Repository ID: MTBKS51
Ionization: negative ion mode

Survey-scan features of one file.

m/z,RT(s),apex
221.867,1056,2.8e1
1155.855,1056,2.6e1
1009.753,1056,2.0e1
527.447,1056,1.8e1
667.506,1056,1.6e1
803.584,1056,1.3e1
132.928,1056,2.6e1
983.774,1056,1.9e1
130.932,1057,4.1e1
1141.860,1057,3.9e1
1176.880,1057,3.1e1
301.775,1057,2.9e1
1700.205,1057,2.6e1
761.609,1057,2.3e1
1254.887,1057,2.1e1
1309.919,1057,1.6e1
1011.820,1057,4.0e1
1117.853,1057,3.8e1
144.927,1057,3.8e1
207.873,1057,3.2e1
1149.874,1057,2.9e1
130.936,1058,3.9e1
769.401,1058,3.8e1
223.802,1058,3.5e1
1142.840,1058,3.2e1
982.777,1058,3.1e1
1263.869,1058,1.5e1
1149.852,1058,3.9e1
925.214,1058,2.6e1
486.282,1058,2.3e1
1155.839,1059,3.0e1
1037.764,1059,2.2e1
1115.813,1059,2.0e1
452.332,1059,5.0e1
953.777,1059,4.5e1
1131.843,1059,4.2e1
1210.876,1059,3.8e1
769.416,1059,3.8e1
573.432,1060,5.4e1
713.518,1060,3.8e1
199.850,1060,3.7e1
1167.834,1060,2.1e1
1078.784,1060,1.9e1
599.453,1060,1.8e1
1161.867,1060,4.5e1
437.343,1060,3.6e1
873.652,1060,2.8e1
1022.762,1060,1.9e1
1033.777,1061,4.8e1
1092.826,1061,3.4e1
1285.900,1061,1.6e1
118.934,1061,1.2e1
1211.894,1061,4.4e1
1175.881,1061,4.0e1
681.470,1061,3.8e1
1049.778,1061,3.0e1
1701.182,1062,3.1e1
1231.931,1062,1.6e1
1145.862,1062,4.9e1
1130.854,1062,4.7e1
986.778,1062,2.6e1
1251.897,1062,1.9e1
861.585,1062,1.8e1
216.844,1062,1.3e1
1015.829,1062,1.2e1
182.995,1062,1.2e1
144.923,1063,4.6e1
467.331,1063,4.1e1
1223.862,1063,3.1e1
1011.794,1063,3.0e1
136.891,1063,2.9e1
1083.772,1063,2.3e1
788.576,1063,1.9e1
1091.831,1063,5.7e1
1209.878,1063,5.4e1
1090.833,1063,4.9e1
629.458,1063,3.8e1
1034.783,1063,3.1e1
1139.847,1063,2.3e1
200.856,1064,5.4e1
1162.870,1064,4.2e1
1143.844,1064,4.2e1
1048.770,1064,3.5e1
814.412,1064,2.9e1
1050.767,1064,2.4e1
807.624,1064,3.4e1
759.622,1064,3.1e1
707.466,1064,3.0e1
796.397,1064,3.0e1
1067.746,1064,2.5e1
713.165,1064,2.1e1
931.657,1064,1.8e1
1117.839,1065,3.8e1
1142.858,1065,3.7e1
788.443,1065,2.5e1
986.819,1065,2.4e1
1268.919,1066,3.3e1
1295.933,1066,3.1e1
1034.762,1066,2.8e1
655.488,1066,4.3e1
1211.912,1066,3.7e1
1104.824,1066,3.4e1
1301.897,1066,2.7e1
1177.909,1066,1.7e1
574.443,1066,1.2e1
859.581,1067,4.9e1
1281.934,1067,4.2e1
1103.841,1067,5.6e1
1197.908,1067,3.8e1
1296.930,1067,3.3e1
123.906,1068,5.6e1
130.935,1068,2.4e1
102.936,1068,2.0e1
556.688,1072,5.7e1
299.822,1072,3.9e1
171.877,1072,2.7e1
243.806,1073,5.3e1
179.845,1073,3.8e1
187.862,1074,5.7e1
517.662,1074,3.5e1
515.670,1074,4.1e1
498.692,1074,3.9e1
369.755,1074,2.6e1
459.754,1075,3.8e1
523.685,1075,3.6e1
208.837,1075,3.2e1
745.523,1075,2.2e1
625.635,1075,4.6e1
376.795,1075,4.3e1
391.775,1075,4.0e1
798.534,1075,3.6e1
135.906,1075,3.4e1
138.910,1075,3.2e1
344.856,1075,2.6e1
531.688,1076,5.4e1
706.598,1076,4.8e1
644.615,1076,4.7e1
640.629,1076,4.5e1
761.551,1076,4.3e1
601.691,1076,3.2e1
639.633,1076,2.7e1
436.733,1076,2.5e1
144.938,1076,2.1e1
483.712,1076,1.8e1
759.569,1076,5.2e1
611.709,1076,5.0e1
650.632,1076,5.0e1
508.718,1076,4.7e1
521.716,1076,4.6e1
804.552,1076,4.4e1
414.758,1076,4.3e1
722.587,1076,3.5e1
219.873,1076,2.7e1
145.877,1076,2.0e1
470.780,1076,1.9e1
754.553,1076,1.8e1
699.626,1077,5.0e1
347.792,1077,4.6e1
230.868,1077,2.9e1
445.745,1077,1.8e1
685.621,1077,4.2e1
652.641,1077,3.9e1
127.877,1077,3.3e1
542.703,1077,3.0e1
717.623,1077,2.7e1
130.890,1077,2.6e1
451.716,1077,2.5e1
944.472,1077,2.0e1
757.572,1078,4.1e1
498.742,1078,3.1e1
465.778,1078,3.0e1
335.793,1078,2.9e1
683.628,1078,5.7e1
496.717,1078,5.4e1
554.704,1078,4.9e1
508.709,1078,4.2e1
583.685,1078,2.1e1
144.948,1078,1.8e1
852.507,1078,1.4e1
157.934,1078,1.3e1
741.563,1078,1.3e1
759.560,1079,5.5e1
788.568,1079,5.3e1
655.639,1079,3.7e1
219.877,1079,3.5e1
599.705,1079,3.2e1
742.571,1079,3.0e1
703.630,1079,5.6e1
103.923,1079,4.5e1
775.554,1079,3.9e1
701.600,1079,3.5e1
833.567,1079,3.5e1
363.797,1079,2.7e1
260.865,1079,2.4e1
380.796,1079,2.3e1
703.637,1080,4.2e1
421.795,1080,4.2e1
305.856,1080,3.2e1
704.609,1080,3.0e1
636.628,1080,2.4e1
